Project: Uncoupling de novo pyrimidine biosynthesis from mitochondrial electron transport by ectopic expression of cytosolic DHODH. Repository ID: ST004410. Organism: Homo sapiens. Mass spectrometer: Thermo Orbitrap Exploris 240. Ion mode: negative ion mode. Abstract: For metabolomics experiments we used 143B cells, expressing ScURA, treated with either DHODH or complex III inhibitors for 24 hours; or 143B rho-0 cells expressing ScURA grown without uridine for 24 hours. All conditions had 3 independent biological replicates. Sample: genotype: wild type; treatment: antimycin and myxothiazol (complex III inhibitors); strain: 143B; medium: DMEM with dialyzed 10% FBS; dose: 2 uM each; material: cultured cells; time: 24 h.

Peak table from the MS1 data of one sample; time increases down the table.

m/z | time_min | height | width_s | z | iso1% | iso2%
567.764 | 15.77 | 1.4e5 | 13 | - | - | -
346.866 | 15.79 | 1.8e5 | 27 | - | - | -
102.056 | 15.79 | 1.3e5 | 16 | - | - | -
115.040 | 15.80 | 2.5e5 | 10 | - | - | -
102.064 | 15.80 | 1.2e5 | 17 | - | - | -
60.986 | 15.82 | 5.4e5 | 11 | - | - | -
560.786 | 15.82 | 1.5e5 | 15 | - | - | -
109.041 | 15.84 | 3.3e5 | 9 | - | - | -
60.981 | 15.84 | 2.1e5 | 38 | - | - | -
516.797 | 15.85 | 1.3e5 | 6 | - | - | -
494.815 | 15.87 | 2.1e5 | 16 | - | - | -
314.879 | 15.87 | 1.5e5 | 9 | - | - | -
460.830 | 15.87 | 1.4e5 | 9 | - | - | -
438.848 | 15.88 | 4.4e5 | 30 | - | - | -
274.887 | 15.88 | 3.9e5 | 34 | - | - | -
544.812 | 15.88 | 1.7e5 | 19 | - | - | -
674.749 | 15.88 | 1.7e5 | 12 | - | - | -
166.994 | 15.88 | 1.3e5 | 13 | - | - | -
562.758 | 15.88 | 1.3e5 | 9 | - | - | -
291.899 | 15.88 | 1.3e5 | 7 | - | - | -
478.840 | 15.90 | 2.6e5 | 24 | - | - | -
185.118 | 15.90 | 1.7e5 | 15 | - | - | -
60.999 | 15.91 | 6.3e5 | 7 | - | - | -
252.905 | 15.91 | 2.1e5 | 41 | - | - | -
652.768 | 15.91 | 1.7e5 | 33 | - | - | -
89.043 | 15.91 | 1.4e5 | 18 | - | - | -
115.076 | 15.91 | 1.2e5 | 11 | - | - | -
551.767 | 15.91 | 1.1e5 | 10 | - | - | -
162.960 | 15.93 | 5.0e5 | 11 | - | - | -
342.895 | 15.93 | 2.7e5 | 34 | - | - | -
129.056 | 15.93 | 1.7e5 | 24 | - | - | -
86.025 | 15.93 | 1.2e5 | 5 | - | - | -
102.056 | 15.95 | 1.8e5 | 14 | - | - | -
582.769 | 15.95 | 1.5e5 | 14 | - | - | -
60.986 | 15.96 | 6.0e5 | 7 | - | - | -
78.959 | 15.96 | 3.6e5 | 28 | - | - | -
324.885 | 15.96 | 2.6e5 | 43 | - | - | -
396.845 | 15.98 | 1.4e5 | 11 | - | - | -
545.805 | 15.98 | 9.5e4 | 5 | - | - | -
226.864 | 15.99 | 3.5e5 | 7 | - | - | -
454.822 | 15.99 | 2.7e5 | 36 | - | - | -
314.879 | 15.99 | 1.4e5 | 4 | - | - | -
144.975 | 15.99 | 1.4e5 | 8 | - | - | -
358.869 | 15.99 | 1.2e5 | 12 | - | - | -
237.134 | 16.01 | 1.7e5 | 10 | - | - | -
89.024 | 16.02 | 4.7e5 | 43 | - | - | -
410.858 | 16.02 | 2.5e5 | 24 | - | - | -
241.217 | 16.02 | 2.0e5 | 16 | - | - | -
156.946 | 16.04 | 1.2e6 | 53 | - | - | -
61.000 | 16.04 | 5.2e5 | 10 | - | - | -
234.894 | 16.04 | 2.8e5 | 10 | - | - | -
216.925 | 16.04 | 1.8e5 | 37 | - | - | -
630.787 | 16.06 | 1.8e5 | 17 | - | - | -
131.071 | 16.06 | 1.2e5 | 7 | - | - | -
372.889 | 16.06 | 9.7e4 | 7 | - | - | -
61.000 | 16.07 | 4.7e5 | 11 | - | - | -
435.838 | 16.09 | 1.2e5 | 8 | - | - | -
416.866 | 16.10 | 6.6e5 | 40 | - | - | -
78.959 | 16.10 | 3.4e5 | 6 | - | - | -
80.965 | 16.10 | 3.3e5 | 88 | - | - | -
608.804 | 16.10 | 1.4e5 | 12 | - | - | -
614.812 | 16.12 | 3.4e5 | 8 | - | - | -
153.151 | 16.12 | 7.8e4 | 9 | - | - | -
85.030 | 16.13 | 1.5e5 | 33 | - | - | -
249.885 | 16.13 | 1.0e5 | 8 | - | - | -
196.939 | 16.15 | 2.1e6 | 13 | - | - | -
236.931 | 16.15 | 7.3e5 | 34 | - | - | -
61.000 | 16.15 | 6.0e5 | 4 | - | - | -
176.961 | 16.15 | 2.4e5 | 13 | - | - | -
78.959 | 16.17 | 3.3e5 | 4 | - | - | -
636.794 | 16.17 | 2.0e5 | 37 | - | - | -
256.918 | 16.17 | 1.4e5 | 7 | - | - | -
432.840 | 16.18 | 3.3e5 | 30 | - | - | -
175.960 | 16.20 | 2.3e5 | 20 | - | - | -
226.864 | 16.23 | 3.9e5 | 6 | - | - | -
297.244 | 16.23 | 1.9e5 | 72 | - | - | -
74.994 | 16.23 | 1.2e5 | 9 | - | - | -
86.975 | 16.24 | 5.8e5 | 63 | - | - | -
171.103 | 16.26 | 2.6e5 | 111 | - | - | -
82.030 | 16.26 | 1.4e5 | 9 | - | - | -
88.040 | 16.26 | 1.0e5 | 7 | - | - | -
101.061 | 16.28 | 1.4e6 | 22 | - | - | -
157.087 | 16.28 | 1.4e5 | 9 | - | - | -
394.884 | 16.29 | 8.1e5 | 87 | - | - | -
60.999 | 16.29 | 5.2e5 | 8 | - | - | -
90.971 | 16.29 | 2.6e5 | 23 | - | - | -
60.986 | 16.31 | 5.3e5 | 7 | - | - | -
89.024 | 16.31 | 4.4e5 | 51 | - | - | -
746.812 | 16.31 | 2.3e5 | 36 | - | - | -
117.019 | 16.31 | 2.2e5 | 57 | - | - | -
241.217 | 16.31 | 1.6e5 | 17 | - | - | -
78.959 | 16.32 | 3.8e5 | 20 | - | - | -
388.876 | 16.32 | 2.6e5 | 18 | - | - | -
185.118 | 16.32 | 1.4e5 | 18 | - | - | -
592.830 | 16.34 | 3.9e5 | 20 | - | - | -
74.025 | 16.34 | 2.6e5 | 29 | - | - | -
410.849 | 16.34 | 1.6e5 | 16 | - | - | -
592.817 | 16.34 | 1.2e5 | 7 | - | - | -
418.842 | 16.38 | 1.1e5 | 6 | - | - | -
165.041 | 16.40 | 1.3e5 | 20 | - | - | -
